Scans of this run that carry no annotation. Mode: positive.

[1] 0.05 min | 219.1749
> 57.0704   44
> 84.9598   155
> 90.9768   604
> 91.0540   47
> 95.0495   54
> 102.0552   54
> 133.1015   41
> 154.9424   102
> 161.0962   46
> 172.9540   229
> 174.9846   57
> 190.9509   48
> 194.9440   237
> 195.9435   701
> 196.9401   1000
> 203.1428   133
> 214.9513   65
> 219.1745   921

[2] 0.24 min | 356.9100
> 90.9768   1000
> 220.9351   623
> 221.9374   17
> 288.9217   241
> 320.8595   38

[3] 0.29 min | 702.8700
> 88.9785   10
> 90.9768   472
> 108.8479   12
> 108.8549   10
> 158.9644   545
> 226.9520   1000
> 227.9554   50
> 294.9395   48
> 362.9267   167
> 430.9121   38

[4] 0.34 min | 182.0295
> 56.9427   13
> 72.9375   74
> 80.9454   21
> 90.9478   44
> 113.9639   569
> 116.9664   121
> 130.9820   145
> 131.9743   265
> 141.9588   134
> 144.9977   114
> 148.9774   13
> 156.9979   62
> 158.0170   34
> 159.0134   1000
> 159.9694   171
> 160.0139   109
> 161.0095   46
> 175.0085   16

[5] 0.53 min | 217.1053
> 56.0500   25
> 95.0493   23
> 111.0443   16
> 128.9508   13
> 154.9419   14
> 155.0705   50
> 172.9538   123
> 173.0813   22
> 176.9333   17
> 176.9718   23
> 190.9639   41
> 193.9477   16
> 194.9437   508
> 195.9439   67
> 199.9966   17
> 200.9261   41
> 212.9540   20
> 217.1052   1000

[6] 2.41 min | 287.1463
> 69.0700   40
> 84.9598   50
> 90.9767   1000
> 111.1170   51
> 115.0767   39
> 124.0870   97
> 166.0976   70
> 169.9208   41
> 220.9345   226
> 237.9072   61
> 240.9111   56
> 271.1487   47
> 287.1458   921

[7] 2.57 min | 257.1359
> 55.0749   18
> 58.0656   22
> 84.9602   34
> 104.0513   25
> 194.9434   102
> 217.9600   188
> 233.9326   29
> 234.9524   141
> 257.1361   1000

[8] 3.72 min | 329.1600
> 59.0742   26
> 90.9769   59
> 124.0870   327
> 125.0612   32
> 165.1135   348
> 166.0973   173
> 207.1248   461
> 283.1517   74
> 329.1572   1000

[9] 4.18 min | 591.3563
> 86.0968   50
> 91.0575   117
> 100.1122   59
> 114.0916   957
> 115.0957   40
> 134.0963   57
> 142.0865   1000
> 143.0903   57
> 144.8413   24
> 227.1748   39
> 285.0106   44
> 302.9441   24
> 303.2349   24
> 355.0696   55

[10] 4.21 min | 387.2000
> 89.0600   30
> 283.1501   35
> 341.1941   170
> 387.1995   1000

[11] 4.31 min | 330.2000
> 58.9608   42
> 81.8980   50
> 83.9957   41
> 124.0872   675
> 148.0869   93
> 165.1139   537
> 166.0975   100
> 171.0149   67
> 207.1244   1000
> 208.1279   81
> 223.7678   50
> 265.1097   47
> 282.7697   48
> 283.7085   57

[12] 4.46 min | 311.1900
> 57.0705   136
> 84.9600   58
> 107.0606   160
> 124.0871   114
> 148.0873   185
> 153.0550   103
> 189.1137   263
> 192.9106   131
> 209.1176   1000
> 210.1208   173
> 237.0897   48
> 237.1126   870
> 238.1162   157
> 238.9180   59
> 248.9010   399
> 254.1404   46
> 255.1230   204
> 266.9118   257

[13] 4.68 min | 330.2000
> 83.0604   61
> 87.0441   71
> 94.9854   43
> 98.9844   327
> 124.0869   543
> 148.0875   104
> 165.1141   514
> 166.0980   183
> 166.1172   55
> 172.1223   58
> 191.1067   53
> 207.1245   1000
> 295.9251   52

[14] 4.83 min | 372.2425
> 90.9767   63
> 91.0576   57
> 95.0857   51
> 106.9018   39
> 124.0871   126
> 125.0906   45
> 268.2634   193
> 269.2692   35
> 372.2437   1000

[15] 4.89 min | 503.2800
> 57.9918   59
> 58.8919   56
> 133.9716   66
> 148.8977   71
> 174.1286   105
> 226.1293   71
> 240.1941   64
> 271.2864   72
> 300.0679   69
> 457.2770   69
> 503.2817   1000

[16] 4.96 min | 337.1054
> 61.0491   33
> 85.9790   29
> 299.0616   184
> 337.1053   1000

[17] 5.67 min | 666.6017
> 59.0497   13
> 87.0442   28
> 137.0087   17
> 153.0034   109
> 154.0035   14
> 155.0192   206
> 156.0186   25
> 171.0142   1000
> 172.0139   115
> 173.0114   39
> 194.0302   24
> 391.3064   166
> 392.3086   54
> 407.3019   35
> 408.3040   13
> 447.3467   19
> 643.5882   59
> 644.5918   46

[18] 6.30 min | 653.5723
> 64.9779   53
> 87.0446   46
> 155.0191   93
> 158.0342   37
> 167.0191   62
> 169.0351   224
> 171.0141   505
> 181.9973   50
> 185.0298   1000
> 186.0309   154
> 196.1823   36
> 207.0862   43
> 368.3221   42
> 653.5721   684

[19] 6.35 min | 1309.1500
> 57.0759   26
> 65.9566   29
> 87.0441   52
> 91.0577   43
> 159.1084   44
> 213.2589   36
> 340.7379   45
> 665.5710   1000
> 666.5716   765
> 667.5671   237
> 841.4451   42
> 925.7324   44

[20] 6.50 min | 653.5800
> 57.0340   31
> 59.0498   38
> 64.9780   42
> 102.0822   30
> 144.1434   33
> 153.0032   44
> 155.0191   62
> 167.0193   140
> 169.0351   239
> 171.0143   517
> 172.0134   35
> 185.0296   1000
> 186.0309   58
> 295.8390   32
> 303.2243   35
> 481.7079   35
> 546.5652   35
> 653.5734   528

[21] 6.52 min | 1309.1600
> 87.0445   60
> 91.0576   272
> 159.0514   67
> 186.0350   64
> 187.8589   65
> 342.7536   66
> 665.5707   1000
> 666.4724   75
> 666.5724   654
> 667.5690   249
> 1033.0089   78
> 1196.6272   80

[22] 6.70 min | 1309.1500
> 71.8898   49
> 91.0574   58
> 176.0294   58
> 343.7783   55
> 665.5680   1000
> 666.5729   586
> 667.5751   254
> 1146.2037   65
> 1205.0417   72

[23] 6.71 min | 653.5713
> 57.0341   31
> 59.0496   38
> 87.0441   128
> 115.0753   33
> 119.0850   27
> 147.9953   28
> 153.0035   42
> 155.0189   120
> 167.0193   160
> 169.0347   224
> 170.0351   32
> 171.0143   400
> 172.0141   42
> 185.0296   1000
> 186.0313   50
> 253.1103   28
> 581.7166   31
> 653.5726   675

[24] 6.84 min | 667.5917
> 59.0496   41
> 64.9778   18
> 87.0442   134
> 153.0033   116
> 155.0191   206
> 156.0191   52
> 157.0158   19
> 171.0141   1000
> 172.0142   216
> 173.0105   110
> 391.3066   130
> 392.3074   87
> 393.3062   35
> 407.3014   39
> 408.3043   35
> 447.3470   38
> 644.5949   78
> 645.5864   18

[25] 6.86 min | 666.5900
> 59.0496   38
> 87.0442   137
> 137.0085   17
> 153.0034   130
> 155.0192   208
> 156.0190   28
> 171.0141   1000
> 172.0138   110
> 173.0112   42
> 194.0302   25
> 391.3061   122
> 392.3081   51
> 407.3011   32
> 447.3469   21
> 643.5894   55
> 644.5884   30
> 645.5952   15

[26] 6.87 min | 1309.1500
> 87.0443   49
> 91.0575   60
> 120.8340   28
> 364.6796   29
> 665.5694   1000
> 666.5741   681
> 667.5671   275
> 889.8782   30
> 1195.5677   31

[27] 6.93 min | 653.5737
> 59.0496   43
> 64.9779   52
> 87.0442   123
> 124.0204   32
> 152.9230   26
> 153.0043   56
> 155.0192   133
> 167.0192   139
> 169.0349   251
> 171.0141   561
> 172.0132   35
> 185.0298   1000
> 186.0301   154
> 244.9769   34
> 462.0161   34
> 592.5504   34
> 653.5723   647

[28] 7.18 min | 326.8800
> 59.0609   39
> 60.0452   11
> 64.9779   34
> 73.0288   13
> 87.0440   14
> 89.0597   26
> 90.9768   1000
> 101.0710   145
> 102.1278   13
> 158.9643   148
> 227.1755   25
> 310.3098   43

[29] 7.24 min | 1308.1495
> 87.0444   45
> 219.0876   49
> 316.8899   51
> 474.2223   52
> 631.9243   46
> 665.5702   1000
> 666.5733   824
> 667.5693   240
> 1150.4907   50

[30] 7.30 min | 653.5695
> 63.9994   27
> 64.9778   63
> 122.9065   25
> 141.1428   27
> 151.0238   35
> 153.0038   43
> 155.0189   42
> 167.0194   234
> 169.0347   228
> 171.0140   554
> 185.0298   1000
> 186.0306   157
> 210.8190   35
> 221.1040   39
> 326.3402   30
> 378.8737   30
> 480.5876   28
> 653.5726   891

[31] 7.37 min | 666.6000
> 59.0497   24
> 87.0442   95
> 137.0085   20
> 153.0035   105
> 155.0191   203
> 156.0179   34
> 171.0141   1000
> 172.0140   95
> 173.0115   31
> 194.0300   17
> 391.3067   143
> 392.3096   48
> 393.3077   15
> 407.3020   31
> 447.3480   22
> 643.5894   60
> 644.5899   48
> 645.5887   16

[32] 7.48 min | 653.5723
> 64.9778   30
> 87.0442   19
> 153.0036   71
> 155.0193   118
> 167.0190   114
> 168.0186   20
> 169.0347   224
> 171.0140   383
> 172.0143   37
> 185.0298   1000
> 186.0296   133
> 187.0269   20
> 207.0861   20
> 218.9644   20
> 247.0887   25
> 249.9068   19
> 304.1872   19
> 653.5729   510

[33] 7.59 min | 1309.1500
> 87.0442   40
> 178.9448   27
> 299.0566   31
> 566.0078   38
> 665.5693   1000
> 666.5739   871
> 667.5740   291
> 1033.5452   36

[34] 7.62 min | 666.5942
> 59.0497   33
> 87.0441   70
> 153.0034   115
> 154.0031   16
> 155.0191   199
> 156.0186   25
> 156.9984   13
> 171.0141   1000
> 172.0139   114
> 173.0112   35
> 194.0302   17
> 391.3061   139
> 392.3078   53
> 407.3003   31
> 408.3065   13
> 447.3458   22
> 643.5891   49
> 644.5891   38

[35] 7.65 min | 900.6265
> 87.0443   109
> 91.0574   143
> 147.1199   168
> 213.0070   72
> 214.9859   187
> 229.0017   374
> 230.0013   52
> 232.9957   49
> 247.0123   71
> 254.9616   117
> 267.0899   159
> 281.1057   137
> 325.0777   69
> 409.1742   49
> 433.2989   1000
> 434.2994   307
> 447.3514   47
> 493.2629   62

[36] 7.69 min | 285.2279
> 57.0704   13
> 59.0609   1000
> 60.0642   21
> 64.9778   20
> 80.9481   306
> 82.9451   133
> 90.9768   178
> 107.9669   73
> 124.0871   16
> 158.9645   20
> 164.1183   36
> 216.9226   30
> 218.9202   14
> 243.2876   84

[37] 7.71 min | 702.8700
> 59.0496   40
> 89.0596   11
> 90.9768   387
> 158.9643   456
> 226.9518   1000
> 227.9554   36
> 294.9396   39
> 362.9270   141
> 430.9149   46

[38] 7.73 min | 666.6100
> 91.0574   29
> 137.0085   20
> 153.0034   115
> 154.0039   19
> 155.0192   235
> 156.0193   19
> 171.0141   1000
> 172.0139   108
> 173.0094   31
> 194.0292   17
> 359.0285   40
> 391.3061   156
> 392.3080   66
> 407.3044   38
> 447.3488   27
> 643.5872   80
> 644.5901   44

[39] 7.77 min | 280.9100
> 113.9637   71
> 190.8728   69
> 208.8838   360
> 213.8890   208
> 218.8681   152
> 224.8790   91
> 226.8945   70
> 229.9045   153
> 231.8997   1000
> 234.8836   99
> 235.8819   136
> 236.8786   602
> 239.8889   69
> 241.8840   494
> 249.9102   89
> 257.8997   89
> 258.8981   65
> 259.8944   642

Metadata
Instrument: Q Exactive
Preparation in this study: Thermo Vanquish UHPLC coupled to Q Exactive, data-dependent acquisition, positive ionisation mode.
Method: Q Exactive, Vanquish, DDA, positive mode
Data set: cyclic peptide 94NPD2 - positive mode
